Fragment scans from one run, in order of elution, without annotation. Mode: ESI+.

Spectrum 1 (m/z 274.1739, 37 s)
mz,intensity
86.095,100
87.098,7
110.069,15
136.930,5
156.076,5
157.130,5
161.090,14
170.054,6
172.953,5

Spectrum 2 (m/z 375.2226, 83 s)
mz,intensity
72.081,10
75.056,4
86.095,26
87.100,3
143.115,100
144.119,10
171.110,15
187.105,6
205.118,11
206.120,2

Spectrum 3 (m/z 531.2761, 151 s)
mz,intensity
86.096,6
110.069,3
129.101,19
141.098,3
143.122,4
147.074,17
156.100,3
157.093,12
158.100,4
171.110,4
201.121,100
202.126,8
229.115,59
230.119,12
231.119,4
252.167,4
286.138,74
287.144,14
343.168,3
357.211,11
385.204,10
456.244,5

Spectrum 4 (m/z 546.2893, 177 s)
mz,intensity
70.064,10
72.079,3
86.094,5
110.069,3
120.079,5
129.097,7
136.072,3
141.100,42
142.103,5
169.058,3
169.094,92
170.096,14
171.148,3
173.090,6
182.078,3
185.090,3
185.128,4
197.127,3
215.134,4
233.123,3
240.166,3
243.135,5
249.108,3
268.162,18
279.130,100
280.134,18
378.198,5
546.286,5

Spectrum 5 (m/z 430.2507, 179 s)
mz,intensity
72.080,15
84.079,35
85.081,11
86.095,30
110.069,40
112.084,14
120.077,29
129.065,17
129.099,100
130.062,9
130.100,10
136.073,18
141.100,9
145.056,9
159.086,9
182.124,9
183.111,22
183.146,8
201.121,26
227.110,9
228.137,9
228.165,9
240.135,15
253.163,11
271.177,17
319.170,10
392.187,12
406.204,32

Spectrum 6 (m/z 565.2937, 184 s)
mz,intensity
72.080,4
86.095,5
87.054,3
114.089,6
129.098,7
132.098,6
159.110,100
160.113,9
171.108,4
185.161,4
187.105,26
195.076,3
201.120,4
211.152,3
212.096,4
226.114,4
241.129,5
247.126,7
301.148,4
338.179,9
349.675,3
355.204,4
415.221,8
415.727,4
455.219,7
455.716,3
469.253,3
472.246,3

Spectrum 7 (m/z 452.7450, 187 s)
mz,intensity
84.079,11
86.095,12
91.052,15
102.054,4
110.069,7
115.085,4
119.047,20
120.076,7
126.053,5
129.100,39
132.100,4
136.073,100
137.077,10
147.042,7
154.046,4
159.088,8
171.110,4
183.111,4
185.162,5
186.120,8
189.085,16
195.073,5
199.069,4
207.147,5
212.099,4
217.080,10
226.151,6
331.122,4

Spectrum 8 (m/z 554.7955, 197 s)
mz,intensity
84.043,4
84.079,16
86.095,17
91.052,6
110.069,26
119.047,8
120.079,8
129.100,62
136.072,100
137.075,7
141.099,5
143.113,7
159.085,8
171.110,7
173.124,7
186.119,14
187.067,10
199.177,8
203.099,6
211.115,4
239.107,7
249.156,23
250.159,7
258.105,9
267.109,7
518.292,5
552.705,8
553.244,8

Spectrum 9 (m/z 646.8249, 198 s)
mz,intensity
72.079,11
86.094,8
120.077,9
129.099,15
136.073,100
159.110,20
169.094,7
178.083,8
182.078,9
187.110,6
197.085,7
200.098,7
223.104,33
229.113,6
233.088,28
247.124,7
251.098,45
252.101,8
301.142,7
313.186,6
332.157,22
333.157,6
338.180,10
350.175,7
415.220,13
419.194,6
455.217,6
464.213,7

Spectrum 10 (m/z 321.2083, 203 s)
mz,intensity
72.079,21
84.079,51
86.094,15
103.053,11
112.086,14
115.083,11
120.078,71
121.082,7
129.101,63
157.103,7
166.083,6
171.145,8
173.126,11
185.100,10
197.124,7
213.130,11
230.158,10
239.146,100
240.148,11
241.123,8
253.160,7
256.172,38
258.157,8
285.203,10
286.148,15
294.181,12
296.165,6
312.197,14

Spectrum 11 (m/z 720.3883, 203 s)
mz,intensity
129.099,10
166.084,12
171.111,14
171.145,31
172.148,8
187.068,20
199.141,100
200.143,14
228.128,18
258.106,30
260.104,16
270.178,21
277.115,15
298.211,57
299.210,11
327.199,15
329.179,20
352.145,10
357.175,27
369.246,20
405.173,8
423.187,22
426.267,14
456.243,17
522.248,20
555.309,14
556.318,14
720.385,27

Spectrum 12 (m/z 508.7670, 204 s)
mz,intensity
84.079,8
86.095,17
102.053,7
103.051,8
110.069,25
120.078,100
121.081,9
127.083,7
129.100,35
130.047,5
148.058,15
155.079,12
167.089,15
178.056,4
183.147,7
189.084,4
191.115,5
195.084,17
219.096,7
233.162,19
240.130,19
241.131,4
252.104,7
274.168,4
308.168,10
365.189,7
405.212,4
494.259,4

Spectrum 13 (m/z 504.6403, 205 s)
mz,intensity
84.042,5
84.079,11
86.095,20
102.052,8
103.052,8
110.068,25
120.078,100
121.081,10
127.083,8
129.099,48
130.047,8
136.073,5
148.057,12
155.078,12
167.089,14
171.108,5
183.144,5
195.084,18
199.178,6
219.098,4
233.160,17
239.145,6
240.131,17
252.106,8
274.169,4
308.167,8
365.192,6
405.212,5

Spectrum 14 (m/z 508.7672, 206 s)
mz,intensity
84.043,5
84.079,7
86.095,14
102.053,5
103.052,7
110.069,31
120.078,100
121.081,10
127.084,5
129.099,30
148.058,13
155.078,11
167.090,12
178.058,5
183.145,5
189.083,3
195.085,18
219.095,5
233.161,15
239.147,5
240.131,16
252.106,7
258.146,3
274.168,4
308.168,8
365.189,7
405.213,6
462.243,4

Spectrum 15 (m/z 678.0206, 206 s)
mz,intensity
84.079,11
86.094,27
102.053,12
110.069,28
120.078,100
121.081,11
129.100,42
148.056,23
155.081,16
167.089,20
195.086,28
219.096,21
233.161,83
234.167,15
240.133,22
252.107,15
261.157,38
262.161,8
308.168,16
365.193,11
387.203,8
404.242,9
494.261,15
568.321,9
575.325,8
591.299,10
625.344,10
678.019,54

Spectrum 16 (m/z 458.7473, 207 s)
mz,intensity
84.079,11
86.095,17
102.052,5
103.053,7
110.069,29
120.078,100
121.082,9
122.069,4
127.084,5
129.099,50
155.078,10
166.082,5
167.088,10
178.057,6
183.146,6
189.084,5
195.084,16
217.075,4
233.161,12
239.143,6
240.131,19
252.103,6
258.142,4
290.158,4
294.178,6
308.170,8
320.129,5
365.190,7

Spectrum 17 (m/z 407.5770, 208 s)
mz,intensity
84.079,18
86.095,21
91.052,11
119.047,7
120.079,54
121.080,5
129.099,83
130.101,7
132.099,11
136.073,100
137.074,9
155.115,5
183.111,7
192.098,8
195.111,4
197.129,5
200.137,6
201.120,14
226.118,6
229.113,4
230.147,10
237.120,5
240.132,6
271.136,4
339.206,5
341.179,5
356.223,4
359.189,8

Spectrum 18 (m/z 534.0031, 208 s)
mz,intensity
84.079,14
86.095,12
102.053,11
103.052,9
110.069,7
120.078,100
121.082,11
129.099,51
130.062,13
136.072,23
148.057,12
159.088,43
165.052,7
166.084,16
182.079,9
219.144,8
226.150,8
239.147,12
240.132,12
256.140,8
267.132,15
283.174,7
309.186,10
317.109,12
371.233,7
403.241,8
470.307,9
504.288,9

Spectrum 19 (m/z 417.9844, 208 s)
mz,intensity
70.064,9
72.081,7
84.079,25
86.093,11
103.053,9
110.069,31
112.085,7
120.078,100
129.099,69
130.062,5
136.073,18
139.085,6
143.115,8
155.114,6
159.086,6
166.085,13
167.090,6
185.124,6
195.106,8
197.162,7
200.101,11
214.192,6
224.167,5
226.118,6
226.150,11
230.148,7
279.148,5
325.226,5

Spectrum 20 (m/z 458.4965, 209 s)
mz,intensity
84.079,9
86.095,19
102.053,4
103.052,7
110.069,25
120.078,100
121.079,6
127.084,6
129.099,39
130.101,4
136.071,4
155.078,11
166.084,5
167.087,9
171.073,4
178.058,4
189.083,7
195.085,15
217.074,5
222.120,5
233.160,11
239.148,5
240.131,16
252.106,8
280.097,5
294.178,7
308.167,5
365.189,5

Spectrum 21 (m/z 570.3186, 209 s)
mz,intensity
70.064,17
84.079,24
86.095,89
110.069,35
129.099,100
132.100,21
141.099,46
157.131,59
169.093,18
173.089,21
185.125,55
186.122,15
201.083,26
226.114,18
240.132,56
243.105,16
258.143,16
314.167,22
315.162,19
340.159,21
357.211,17
426.195,26
441.255,15
444.205,25
484.776,37
485.280,21
515.242,32
516.311,21

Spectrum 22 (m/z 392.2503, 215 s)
mz,intensity
70.065,6
86.095,100
87.096,7
110.068,12
120.078,21
129.100,22
130.062,15
132.077,15
133.082,5
136.073,8
144.073,6
158.094,13
159.087,48
160.091,18
166.085,9
170.058,16
171.059,12
199.176,38
213.102,5

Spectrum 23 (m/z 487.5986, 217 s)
mz,intensity
84.078,16
86.094,33
104.052,9
110.068,14
120.078,100
121.081,7
129.099,59
130.100,6
132.098,7
133.028,6
136.072,20
150.054,15
159.090,6
183.147,10
191.115,11
211.140,8
215.135,10
219.112,8
226.113,9
226.152,6
233.161,18
234.164,6
243.132,14
244.126,14
251.145,7
253.091,7
385.252,9
392.180,7

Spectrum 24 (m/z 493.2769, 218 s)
mz,intensity
84.079,8
86.095,25
103.052,6
104.050,9
110.068,47
120.078,100
121.081,12
129.100,43
133.028,10
136.072,24
141.062,6
147.072,6
150.055,15
158.090,7
166.056,5
173.126,6
209.087,5
226.116,10
233.162,26
234.163,6
244.124,12
251.098,7
251.145,10
253.090,15
313.149,10
360.207,7
366.170,8
490.277,5

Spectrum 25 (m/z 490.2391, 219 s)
mz,intensity
72.079,6
84.041,6
84.081,11
86.094,24
102.053,8
104.052,10
110.069,35
112.083,7
115.085,7
120.078,100
121.081,11
129.099,36
133.029,8
136.073,26
147.073,6
150.055,12
187.070,6
201.125,6
202.120,6
215.136,14
226.114,6
233.161,14
243.129,8
244.124,11
245.181,8
251.144,9
253.092,14
261.157,7

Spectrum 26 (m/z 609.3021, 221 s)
mz,intensity
84.079,4
86.094,6
104.048,2
110.069,4
115.086,3
120.077,13
121.080,3
129.100,12
136.073,13
165.052,4
179.044,2
180.099,100
181.100,9
182.078,3
188.102,3
198.086,2
212.138,3
217.091,3
226.151,3
283.172,3
305.181,6
306.187,2
308.089,4
395.225,2
412.754,3
428.209,6
461.274,13
461.778,8

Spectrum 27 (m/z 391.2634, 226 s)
mz,intensity
70.065,3
86.094,40
104.052,4
110.068,4
112.084,11
120.078,100
121.082,13
129.097,6
132.096,4
149.019,3
157.108,4
157.129,12
185.098,9
199.177,6
211.152,10
228.173,6
229.149,15
233.160,24
245.183,4
253.163,15
270.187,10
279.163,7
341.267,7
383.279,3

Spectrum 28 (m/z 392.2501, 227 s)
mz,intensity
86.095,18
103.051,3
110.068,3
120.078,100
121.080,13
132.098,3
136.073,9
157.127,2
233.160,18
235.115,2
253.163,3
279.166,7
280.167,2

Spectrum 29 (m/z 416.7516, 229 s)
mz,intensity
72.080,13
86.094,47
110.069,7
112.083,7
115.084,10
116.066,7
120.077,100
121.082,11
129.099,53
130.060,8
130.103,8
143.116,12
157.094,24
158.095,7
171.109,28
175.115,9
177.099,34
205.097,16
228.130,9
229.151,11
271.172,40
285.150,9
287.146,17
305.157,9
344.167,10
379.206,7
404.228,8
415.205,9

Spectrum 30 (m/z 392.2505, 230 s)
mz,intensity
86.096,12
120.078,100
121.082,10
132.098,2
233.161,18
234.162,3
245.183,4
261.155,3

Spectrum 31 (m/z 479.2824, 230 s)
mz,intensity
86.094,42
103.052,3
110.069,3
120.078,100
121.080,14
128.103,3
129.100,10
132.099,4
155.115,4
162.090,7
165.098,3
173.126,71
174.127,8
183.109,4
189.096,5
201.118,14
207.109,50
208.111,6
217.094,27
219.145,3
235.103,29
236.106,3
245.183,21
246.186,3
302.181,3
330.178,8
332.217,3
435.266,4

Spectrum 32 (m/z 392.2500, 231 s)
mz,intensity
86.094,17
120.078,100
121.082,6
233.161,15
245.184,5

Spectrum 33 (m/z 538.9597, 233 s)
mz,intensity
70.064,6
86.096,6
110.069,15
112.087,5
120.078,100
121.081,16
129.100,6
132.098,6
136.073,6
148.000,32
159.087,12
162.087,6
166.084,10
170.060,5
183.147,9
207.108,10
211.140,6
229.152,6
235.108,9
251.108,6
254.119,6
322.152,5
326.139,5
343.170,5
413.177,5
430.201,7
484.247,10
536.231,10

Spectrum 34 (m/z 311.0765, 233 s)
mz,intensity
92.048,11
108.042,38
109.044,3
127.047,3
141.050,5
154.057,12
155.065,7
156.008,39
156.073,100
157.011,2
157.044,5
157.075,7
173.055,10
218.017,5
230.076,6
245.098,11
246.102,2
311.076,18

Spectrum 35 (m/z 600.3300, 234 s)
mz,intensity
86.095,58
110.069,28
126.020,25
129.099,19
136.074,21
171.108,17
199.177,100
208.061,39
212.088,23
227.171,52
229.090,18
229.115,18
240.129,22
246.140,18
280.125,19
284.194,38
300.152,41
319.238,20
320.240,18
326.131,23
337.250,45
338.251,64
343.157,26
385.242,19
413.232,29
462.264,59
463.265,96
464.268,59

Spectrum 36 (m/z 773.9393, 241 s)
mz,intensity
126.019,30
159.114,2
161.129,3
208.060,3
319.239,5
337.248,19
338.253,6
355.260,15
356.263,4
450.264,3
462.264,49
463.267,14
464.264,4
480.274,100
481.277,30
482.276,9
498.285,10
499.288,3

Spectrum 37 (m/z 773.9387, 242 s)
mz,intensity
126.018,35
159.113,3
161.129,3
208.060,3
319.239,5
337.248,21
338.251,5
355.259,17
356.262,5
373.271,2
450.264,3
462.262,53
463.266,15
464.262,4
480.273,100
481.275,30
482.273,10
498.283,11
499.287,4

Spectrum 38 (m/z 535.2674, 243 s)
mz,intensity
126.019,33
148.000,100
159.114,5
161.128,6
173.124,3
199.143,3
208.059,6
309.253,3
319.238,6
337.246,14
338.252,3
355.257,16
356.264,4
395.253,9
413.261,16
462.263,23
463.268,6
480.273,28
481.278,7
484.241,10
485.243,3
500.208,3
502.255,31
503.255,6
518.219,26
519.223,10
520.266,19
521.265,5

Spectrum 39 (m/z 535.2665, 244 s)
mz,intensity
110.068,5
126.018,21
129.096,9
148.000,100
159.088,7
159.113,12
208.060,7
335.234,13
336.236,7
337.244,17
353.244,5
355.253,10
411.250,6
413.258,9
460.245,8
461.251,11
462.260,17
478.260,7
479.259,7
480.268,21
481.274,9
484.239,9
500.236,7
502.252,39
503.257,9
518.246,18
519.250,6
520.260,13

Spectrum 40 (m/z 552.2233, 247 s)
mz,intensity
110.069,3
120.078,3
129.100,2
343.151,2
516.201,2
534.209,7
535.217,4
536.227,6
552.222,100

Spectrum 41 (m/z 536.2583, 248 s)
mz,intensity
120.077,12
126.018,7
129.097,9
147.999,100
211.148,4
337.246,4
393.229,14
394.243,4
411.244,53
412.246,10
462.260,11
484.237,9
500.240,13
502.255,8
518.244,32
519.249,7
534.227,4
536.254,20

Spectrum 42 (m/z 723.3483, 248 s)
mz,intensity
70.063,3
72.080,2
104.050,5
153.098,12
154.101,2
155.113,8
166.081,3
169.129,4
197.124,5
201.101,54
202.102,4
203.116,36
204.119,4
229.096,46
230.098,5
231.111,40
232.115,5
297.121,25
298.122,4
328.163,3
330.179,4
394.173,100
395.176,23
396.176,7
427.231,2
493.239,6
494.248,3
723.350,3

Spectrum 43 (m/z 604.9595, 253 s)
mz,intensity
70.065,8
86.095,12
120.078,100
121.083,12
129.098,28
136.072,29
155.115,12
159.087,8
165.047,23
171.108,7
182.076,23
183.145,12
187.085,15
211.142,11
217.127,55
218.132,8
237.118,16
240.125,11
243.130,11
245.122,34
246.126,7
267.142,7
308.104,18
309.099,8
371.220,8
518.242,21
554.239,7
555.241,7

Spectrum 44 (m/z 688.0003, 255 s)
mz,intensity
86.094,12
120.078,41
123.039,10
129.099,48
136.072,84
147.038,12
165.050,67
182.077,100
183.080,11
183.145,14
211.138,11
215.132,10
217.128,73
218.134,9
240.129,15
243.127,14
245.122,63
246.123,12
281.141,11
308.106,12
332.157,11
371.221,14
392.190,12
449.214,23
484.305,12
518.233,15
613.350,10
652.829,14

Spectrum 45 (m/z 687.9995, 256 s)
mz,intensity
70.064,24
72.078,11
86.094,15
119.046,11
120.077,38
123.041,13
129.099,57
136.071,93
157.095,10
165.049,84
182.077,100
183.081,14
211.140,13
215.130,12
217.128,96
218.131,14
240.127,20
243.131,16
245.122,63
246.126,12
308.104,19
332.160,13
371.221,14
392.191,20
449.212,31
484.304,11
518.238,13
652.833,10

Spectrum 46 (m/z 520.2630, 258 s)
mz,intensity
86.094,5
126.017,9
128.013,5
129.099,11
145.095,5
147.999,100
208.057,4
213.157,5
215.173,4
225.157,6
227.139,5
231.170,5
320.238,11
337.248,13
338.251,18
339.261,6
463.262,27
464.270,28
465.275,7
481.263,4
484.240,7
485.247,6
486.261,46
487.263,11
502.214,5
502.257,5
504.267,5
518.212,4

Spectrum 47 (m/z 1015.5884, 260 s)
mz,intensity
337.248,13
338.252,4
462.262,100
463.266,30
464.268,12
465.272,2
480.272,43
481.276,13
482.277,3
498.283,23
499.287,8
500.286,2
516.293,9
517.298,3

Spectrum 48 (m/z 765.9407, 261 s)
mz,intensity
126.019,4
208.059,3
227.139,3
319.238,6
337.248,24
338.252,6
462.262,100
463.265,28
464.269,12
465.273,3
480.272,25
481.275,9
482.275,3
498.283,11
499.287,3
516.294,3

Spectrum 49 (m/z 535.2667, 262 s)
mz,intensity
126.019,10
148.000,39
199.143,5
208.061,9
209.128,3
213.159,5
227.139,9
227.174,4
319.237,12
337.248,39
338.251,10
359.234,6
377.241,4
395.250,14
413.262,16
462.262,100
463.266,26
464.265,7
480.273,9
484.244,25
485.247,4
500.210,25
501.210,7
502.252,15
503.258,4
518.221,12
519.226,4
520.263,11

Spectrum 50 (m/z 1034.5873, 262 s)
mz,intensity
337.248,11
338.251,3
462.262,100
463.266,29
464.264,8
480.273,48
481.276,14
482.274,4
498.283,30
499.286,9
500.284,3
516.294,11
517.297,4
1031.583,7
1032.586,5

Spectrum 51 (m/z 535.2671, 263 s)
mz,intensity
126.019,9
148.000,39
199.145,5
208.059,7
209.129,3
213.159,4
227.140,11
227.174,4
241.191,3
319.237,12
320.242,4
337.249,40
338.250,9
395.251,10
413.262,17
414.266,3
462.262,100
463.264,24
464.262,7
480.274,10
484.244,24
485.249,5
500.209,17
501.213,7
502.253,19
518.220,12
519.223,3
520.263,11

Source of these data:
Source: Mus musculus
Mass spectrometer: impact
Run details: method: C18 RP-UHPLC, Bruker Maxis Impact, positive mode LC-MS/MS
